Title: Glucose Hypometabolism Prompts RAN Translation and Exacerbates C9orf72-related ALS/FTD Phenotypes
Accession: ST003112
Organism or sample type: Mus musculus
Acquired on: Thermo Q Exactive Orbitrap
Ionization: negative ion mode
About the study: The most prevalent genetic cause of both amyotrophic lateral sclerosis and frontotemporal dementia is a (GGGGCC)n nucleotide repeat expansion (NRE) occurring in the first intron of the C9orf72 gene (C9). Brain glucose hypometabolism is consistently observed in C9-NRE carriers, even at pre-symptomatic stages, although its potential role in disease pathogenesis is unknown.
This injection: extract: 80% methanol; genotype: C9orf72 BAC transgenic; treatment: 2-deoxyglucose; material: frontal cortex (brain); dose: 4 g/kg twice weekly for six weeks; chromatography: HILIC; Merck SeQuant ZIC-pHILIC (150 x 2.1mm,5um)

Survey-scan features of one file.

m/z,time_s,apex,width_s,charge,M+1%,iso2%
310.126,583,6.3e5,22,-,-,-
253.131,583,4.0e5,11,1,11,-
187.097,583,3.9e5,12,1,11,-
88.040,584,2.5e7,11,1,5,-
112.052,585,5.8e6,29,1,4,-
127.051,585,1.2e6,11,1,6,-
139.984,588,1.6e6,13,-,-,-
142.998,588,9.9e5,16,1,6,-
208.040,588,6.1e5,10,1,5,-
173.009,589,2.0e6,19,1,6,1
292.067,589,1.8e6,12,1,10,-
309.094,589,4.0e5,11,1,16,-
126.031,590,4.5e5,35,-,-,-
118.051,591,2.1e7,11,1,4,1
310.078,591,3.2e6,11,1,11,2
298.114,591,2.6e6,10,1,10,2
87.009,591,5.1e5,47,-,-,-
208.986,591,4.3e5,33,-,-,-
99.009,593,6.1e5,30,1,5,-
101.024,593,5.5e5,47,-,-,-
215.033,593,3.9e5,12,-,-,-
154.062,594,2.8e6,17,1,6,-
236.005,594,4.8e5,27,-,-,-
88.040,595,1.3e7,11,-,-,-
129.019,595,2.5e6,49,-,-,-
226.996,595,1.9e6,24,1,7,33
254.015,595,1.9e6,21,1,6,2
292.016,595,1.3e6,10,-,-,-
233.030,595,7.6e5,94,1,10,-
131.046,595,5.8e5,12,1,5,-
135.030,599,2.0e7,11,1,5,-
327.057,600,2.1e6,10,1,11,3
308.995,600,1.1e6,11,-,-,-
287.052,604,1.6e6,11,1,11,2
172.958,604,1.2e6,17,-,-,-
209.030,604,5.4e5,25,1,7,-
111.020,604,5.3e5,24,1,5,-
189.004,604,4.6e5,16,1,8,-
245.043,605,5.2e6,10,1,7,2
124.007,605,2.2e6,4,-,-,-
117.019,605,7.7e5,37,-,-,-
89.024,606,1.1e7,24,-,-,-
130.087,607,7.4e5,60,-,-,-
319.027,607,4.7e5,7,1,10,-
94.981,607,4.2e5,42,-,-,-
297.972,609,1.5e6,7,-,-,-
142.998,610,3.9e5,13,-,-,-
167.021,611,8.4e5,9,1,5,-
337.089,611,7.7e5,10,1,11,-
319.078,611,6.7e5,12,1,13,-
155.002,612,3.2e6,89,-,-,-
177.040,612,2.5e6,501,1,7,-
292.036,612,5.5e5,11,1,9,-
79.957,612,4.9e5,5,-,-,-
145.062,616,1.0e8,13,1,0,1
146.065,616,5.9e6,13,1,2,-
123.970,616,9.6e5,13,-,-,-
117.019,616,6.6e5,6,-,-,-
116.072,616,5.2e5,120,-,-,-
291.131,616,4.9e5,11,-,-,-
127.051,617,3.0e6,13,1,7,-
270.076,617,1.9e6,13,1,8,5
103.059,617,8.8e5,13,1,10,-
146.059,617,8.6e5,12,1,4,-
124.001,617,5.8e5,13,-,-,-
125.010,618,6.2e6,14,-,-,-
79.957,618,9.3e5,11,-,-,-
145.068,618,7.0e5,12,-,-,-
374.037,618,4.0e5,11,-,-,-
124.007,619,2.7e8,14,1,0,5
249.022,619,3.1e7,12,1,4,9
499.051,619,3.9e6,9,1,12,18
125.007,619,1.9e6,14,-,-,-
624.066,619,1.5e6,9,1,15,23
271.004,619,9.3e5,19,-,-,-
125.004,619,8.9e5,14,-,-,-
749.081,619,8.2e5,9,1,21,34
874.095,619,4.6e5,11,1,30,31
102.056,620,2.0e7,13,-,-,-
298.024,622,1.2e6,23,1,10,-
124.043,622,1.1e6,17,-,-,-
124.015,622,4.5e5,13,-,-,-
206.010,622,4.0e5,23,-,-,-
165.040,623,1.0e6,24,1,8,-
124.004,624,6.9e5,7,-,-,-
89.024,625,8.1e6,9,-,-,-
316.034,625,2.3e6,27,1,10,-
155.002,626,3.1e6,80,1,3,-
130.087,626,7.3e5,43,1,8,-
117.019,626,6.8e5,11,-,-,-
433.113,627,1.4e6,13,1,15,3
101.024,627,5.5e5,6,-,-,-
308.099,629,3.0e6,14,1,14,3
74.025,629,5.4e5,5,-,-,-
297.973,631,1.5e6,13,-,-,-
572.080,631,1.0e6,11,1,17,4
89.024,632,8.1e6,10,-,-,-
141.017,632,1.9e6,41,-,-,-
172.958,633,4.2e5,22,-,-,-
131.046,635,2.6e6,12,1,5,-
